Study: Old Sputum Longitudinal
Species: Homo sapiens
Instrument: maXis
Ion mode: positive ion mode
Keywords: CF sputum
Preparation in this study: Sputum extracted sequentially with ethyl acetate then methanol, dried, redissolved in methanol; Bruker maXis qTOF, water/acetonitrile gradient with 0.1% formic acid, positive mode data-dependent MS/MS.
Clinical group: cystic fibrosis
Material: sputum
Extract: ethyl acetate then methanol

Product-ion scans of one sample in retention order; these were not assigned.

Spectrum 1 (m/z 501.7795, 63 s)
strong: 127.0807, 155.0750, 157.0846, 227.1182, 252.1281, 253.1481, 263.1498, 327.6893, 341.1765, 369.1761, 376.1983, 416.7370, 424.7324, 425.2268, 464.5078, 470.7083, 473.2660, 475.7492, 476.7522, 501.7824
medium: 215.1197, 244.1228, 349.1864, 381.1991, 406.9944, 429.2411, 465.2026, 492.7928

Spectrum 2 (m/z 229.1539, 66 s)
strong: 93.0607, 111.9983, 116.0668, 117.0679, 165.9001, 168.0210, 168.9197, 170.9114, 183.9076, 200.0414, 212.9133

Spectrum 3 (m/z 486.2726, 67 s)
strong: 155.0736, 228.0604, 229.1497, 232.0710, 258.1108, 409.2271, 430.7177, 434.0687, 451.2677
medium: 119.0285, 121.0602, 127.0792, 129.0580, 212.1040, 243.1072, 252.1280, 270.9884, 342.1140, 349.1787, 350.8909, 388.1836, 392.0227, 396.8313, 409.7319, 412.8265, 444.2582, 449.8825, 469.2532

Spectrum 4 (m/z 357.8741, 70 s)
strong: 98.8821, 112.1415, 121.8473, 129.0918, 147.0656, 153.0289, 170.0878, 171.1143, 176.1055, 195.1132, 220.9347, 244.1247, 253.0750, 254.1576, 255.1566, 279.0917, 288.9186, 294.1397, 318.1121
medium: 112.0783, 145.0075, 169.1006, 196.1128, 200.1229, 226.9171, 258.7625, 283.1712, 306.1791

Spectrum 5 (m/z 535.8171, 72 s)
strong: 127.0788, 155.0761, 168.0545, 207.0723, 237.0682, 244.1211, 245.1438, 248.0802, 252.1291, 291.0294, 301.8845, 316.8644, 317.1938, 327.0848, 346.3627, 349.1750, 356.0641, 359.0587, 361.6911, 381.2144, 392.1646, 426.1796, 428.9317, 437.1789, 458.2511, 468.2238, 482.8004, 534.2757

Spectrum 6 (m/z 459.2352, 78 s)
strong: 155.0735, 263.1526, 278.9022, 341.9188, 383.8991, 393.4063, 444.8914
medium: 55.9176, 127.0832, 171.1142, 211.1373, 229.1101, 244.1290, 264.0668, 326.0886, 360.7077, 361.2067, 362.1904, 372.1440, 378.1708, 385.7217, 399.1768, 416.2288, 430.7009, 434.6821, 456.3107, 456.7061, 457.2164

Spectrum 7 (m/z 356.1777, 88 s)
strong: 129.1009, 145.8232, 147.0728, 148.0565, 161.0895, 162.1098, 164.9915, 186.1293, 194.1285, 195.1333, 220.9297, 235.1056, 244.1257, 245.1121, 246.7782, 254.1594, 255.1682, 284.1767, 295.1916, 313.1989, 325.2020, 335.6716, 340.3645, 344.9828, 351.2151
medium: 252.1311, 259.8871, 263.0850

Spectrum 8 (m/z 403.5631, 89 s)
strong: 127.0766, 129.0942, 129.9818, 133.0395, 135.0201, 149.0401, 150.0362, 151.0150, 155.0793, 167.0527, 170.0282, 226.1147, 231.1475, 264.9438, 277.1343, 286.1018, 317.7929, 320.1274, 323.2211, 340.1555, 370.1129, 374.1851, 383.2331, 392.9767, 394.1410
medium: 297.2256, 303.8096, 335.0341

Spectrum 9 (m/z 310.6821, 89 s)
strong: 129.0987, 136.0439, 138.0563, 161.0931, 177.1553, 209.0841, 213.1195, 241.0920, 247.0535, 309.1257
medium: 123.0009, 127.0789, 130.0408, 139.0023, 139.9987, 154.9946, 194.1120, 195.1056, 207.8976, 211.1070, 230.8602, 242.2766, 257.0724, 257.1075, 274.1548, 294.9354, 295.1951, 306.0818

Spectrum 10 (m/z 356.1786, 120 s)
strong: 109.0678, 112.0782, 129.0949, 137.0716, 140.0796, 141.1074, 142.0970, 157.0996, 167.1042, 179.1337, 186.1213, 190.1026, 192.1076, 193.0104, 195.1074, 217.0909, 228.0846, 235.1363, 237.1051, 237.1307, 253.0562, 254.1579, 269.0205, 283.1617, 307.2316, 309.1771, 313.1991, 332.1527

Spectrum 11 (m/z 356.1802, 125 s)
strong: 127.0811, 162.1082, 176.1030, 245.1145, 254.1569
medium: 151.1178, 156.0780, 165.0939, 175.0919, 179.1097, 187.1242, 195.1001, 212.1302, 214.9154, 220.0174, 229.0742, 255.1730, 268.8737, 283.1666, 285.1840, 295.1986, 297.1400, 303.8894, 307.1304, 313.1885, 313.3716, 315.8843, 321.2070

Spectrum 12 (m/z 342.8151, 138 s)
strong: 127.0799, 155.0771, 181.1310, 192.1130, 245.1059, 252.1265, 299.1358, 305.2226, 315.1314, 334.1898
medium: 116.8505, 130.0408, 146.1093, 209.0064, 210.9871, 247.2380, 250.9306, 252.1044, 284.9219, 292.8480, 297.0988, 323.2104, 325.1770

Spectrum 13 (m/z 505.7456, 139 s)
strong: 127.0806, 155.0773, 360.7035, 428.6915, 451.2369
medium: 95.1045, 235.0745, 241.0767, 244.1247, 252.1302, 258.1007, 266.1031, 269.0728, 277.1676, 298.1011, 315.1317, 332.1326, 355.1939, 361.1959, 368.1599, 380.6943, 382.1903, 409.2334, 428.2154, 429.2173, 429.2334, 438.8489, 505.7465

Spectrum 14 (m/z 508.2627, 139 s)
strong: 127.0803, 148.1051, 155.0757, 234.1854, 243.1353, 252.1330, 284.1737, 287.0552, 290.7343, 332.1419, 352.6898, 360.7083, 374.9169, 379.1896, 380.1704, 382.0347, 393.2767, 428.6985, 429.1711, 429.2040, 429.2453, 442.9764, 449.1995, 470.8453, 472.2407, 490.2037, 506.2443, 506.7537

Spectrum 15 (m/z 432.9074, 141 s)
strong: 127.0811, 149.0193, 189.0862, 192.0000, 194.9890, 196.1074, 197.0670, 199.1364, 217.1143, 225.0928, 226.0699, 226.9469, 230.9934, 246.1176, 247.1880, 249.0841, 258.0783, 274.1519, 275.1078, 289.1522, 293.0661, 307.1584, 329.1897, 336.6786, 388.2269, 396.0869, 415.0328, 425.0798

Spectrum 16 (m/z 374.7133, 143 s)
strong: 126.0446, 127.0810, 147.0727, 169.1238, 213.1977, 263.0428, 272.1685, 312.8607, 323.1349, 341.1735, 346.1884
medium: 115.0444, 131.9878, 155.0764, 191.0444, 225.1193, 227.0968, 237.1415, 254.1588, 255.1586, 258.0971, 265.1120, 280.2028, 309.1806, 314.1994, 314.8946, 336.1454, 373.2040

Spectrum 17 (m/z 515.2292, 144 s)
strong: 101.0684, 130.0452, 136.0762, 173.1214, 237.0986, 238.1168, 244.1275, 245.1057, 264.1346, 295.1641, 336.1710, 348.0046, 366.7254, 371.1544, 405.4859, 411.1560, 420.2324, 423.3213, 431.1896, 442.4775, 444.1699, 445.0890, 455.7584, 471.3368, 504.6948, 505.7010, 512.7286, 513.7145

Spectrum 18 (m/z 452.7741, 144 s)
strong: 85.9689, 183.1452, 184.1554, 347.6932, 396.2184, 396.7178, 451.2602
medium: 205.0758, 211.1376, 227.1030, 235.0965, 299.1743, 310.9285, 315.1596, 323.0851, 348.6936, 354.2108, 364.1346, 367.1372, 376.6930, 378.1750, 387.6980, 389.9652, 394.2080, 397.2278, 402.6747, 418.2162, 419.1892

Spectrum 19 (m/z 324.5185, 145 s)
strong: 104.0363, 123.0759, 155.0753, 186.1185, 193.1015, 227.1071, 244.1242, 285.2795
medium: 99.0524, 127.0793, 129.0979, 136.0670, 137.1274, 148.0759, 167.1148, 195.1028, 195.1806, 215.1019, 222.0790, 225.1374, 252.1283, 265.1576, 283.1824, 284.1868, 296.9032, 297.1192, 316.0857, 321.1886

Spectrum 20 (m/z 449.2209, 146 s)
strong: 147.0689, 167.1127, 183.1439, 244.1235, 245.1286, 264.1691, 265.1254, 299.1666, 341.1762, 347.6933, 363.1376
medium: 91.0334, 147.0851, 211.1369, 227.0972, 305.1008, 307.0710, 327.6535, 328.1551, 348.1930, 353.1118, 354.2102, 369.2330, 396.2258, 396.2528, 396.7177, 397.8703, 399.7257

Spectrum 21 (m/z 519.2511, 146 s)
strong: 119.0003, 127.0799, 155.0753, 169.0955, 187.0370, 212.0519, 226.9530, 252.1295, 273.0950, 347.8860, 364.1508, 375.8802, 440.6842, 442.4819, 454.7653, 457.3783, 458.8644, 465.7215, 466.2111, 472.1192, 495.7690, 505.2388, 506.7308, 508.2501, 508.7391, 516.2529, 516.7219, 517.2374

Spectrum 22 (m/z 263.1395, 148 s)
strong: 116.0661, 120.0736
medium: 102.0409, 107.0450, 109.0199, 110.0945, 117.0678, 143.9886, 159.0329, 179.0084, 179.0802, 184.0721, 195.0665, 206.1056, 216.9001, 218.0914, 220.0762, 239.0972, 250.8611
weak: 103.0523, 121.0680, 176.0130, 206.9548

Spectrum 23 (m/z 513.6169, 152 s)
strong: 116.0673, 127.0786, 155.0767, 168.0623, 171.9899, 173.0928, 219.1270, 341.1802, 342.0442, 374.7395, 380.2556, 388.6817, 394.8839, 458.6942, 477.7993, 482.7393, 487.2705, 491.2038
medium: 120.0640, 147.0729, 377.1505, 401.0835, 401.2269, 466.1211, 474.2660, 488.1968, 494.7157, 496.6955

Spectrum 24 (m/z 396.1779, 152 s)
strong: 110.0633, 116.0604, 155.0737, 173.0876, 186.1131, 245.1022, 251.7223, 254.0382, 291.0871, 293.9727, 299.0979, 311.0479, 323.1245, 332.1451, 341.6579, 344.1410, 360.1490, 365.1453, 370.1704, 373.1660, 373.6606, 374.1605, 374.6548, 379.1507, 382.8481, 387.1456, 387.6561, 396.1761

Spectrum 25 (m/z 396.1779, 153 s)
strong: 127.0857, 137.1019, 150.0655, 162.1064, 197.1285, 244.1197, 255.1113, 260.1953, 290.9820, 302.0852, 302.8568, 311.0094, 323.1354, 332.1384, 341.6949, 343.1454, 353.1458, 356.7103, 363.8892, 373.1969, 373.6556, 375.1866, 377.0077, 379.1432, 387.1732, 387.6619, 394.1767, 396.1779

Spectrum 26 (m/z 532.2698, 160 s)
strong: 76.0280, 108.0375, 126.0537, 137.0738, 155.0744, 167.0698, 183.8536, 185.0874, 189.0861, 195.1167, 213.0933, 217.0761, 219.1286, 239.1004, 244.1207, 252.1214, 262.1227, 270.1375, 306.2105, 311.1390, 316.1858, 318.1938, 324.1553, 332.6567, 367.1942, 380.9503, 477.2752, 520.1603

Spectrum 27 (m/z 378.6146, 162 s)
strong: 108.0354, 120.0739, 136.0661, 198.0652, 201.1149, 209.0380, 217.9651, 235.1086, 236.1042, 257.1871, 259.8967, 278.1121, 288.2088, 291.1175, 303.1263, 303.6881, 305.1356, 311.1249, 311.8517, 312.1415, 319.1135, 321.0891, 324.1373, 333.6516, 335.1323, 345.8222, 369.6880, 370.1549

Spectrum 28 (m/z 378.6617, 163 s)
strong: 312.1368, 361.1312
medium: 166.0794, 189.0860, 196.0292, 200.1426, 246.1629, 260.0825, 270.9391, 271.0800, 275.0877, 275.1934, 281.1191, 284.1197, 286.0781, 288.1232, 299.1368, 303.1284, 303.2236, 305.1264, 309.8068, 314.1361, 323.1037, 327.1242, 339.2166, 354.6575, 371.1354, 373.7271

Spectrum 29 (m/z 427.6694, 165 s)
strong: 86.0187, 100.0768, 110.0549, 120.0727, 149.1309, 169.0877, 185.0560, 205.0929, 215.1340, 244.1257, 247.1034, 252.0980, 256.0748, 306.2244, 308.0724, 313.1566, 340.0746, 344.6947, 346.3885, 347.1819, 354.4290, 356.1353, 357.0896, 369.0954, 383.3538, 389.1641, 401.2063, 418.2285

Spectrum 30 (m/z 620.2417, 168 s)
strong: 148.0604, 151.9456, 155.0763, 216.8740, 285.1471, 311.1667, 312.1543, 339.1583, 367.2004, 368.2057, 446.2447, 448.3986, 449.2079, 458.2088, 464.2465, 479.1443, 494.1848, 504.2044, 514.2380, 536.2045, 540.9417, 543.2114, 544.6990, 559.2226, 559.7125, 562.7445, 593.2471, 618.3214
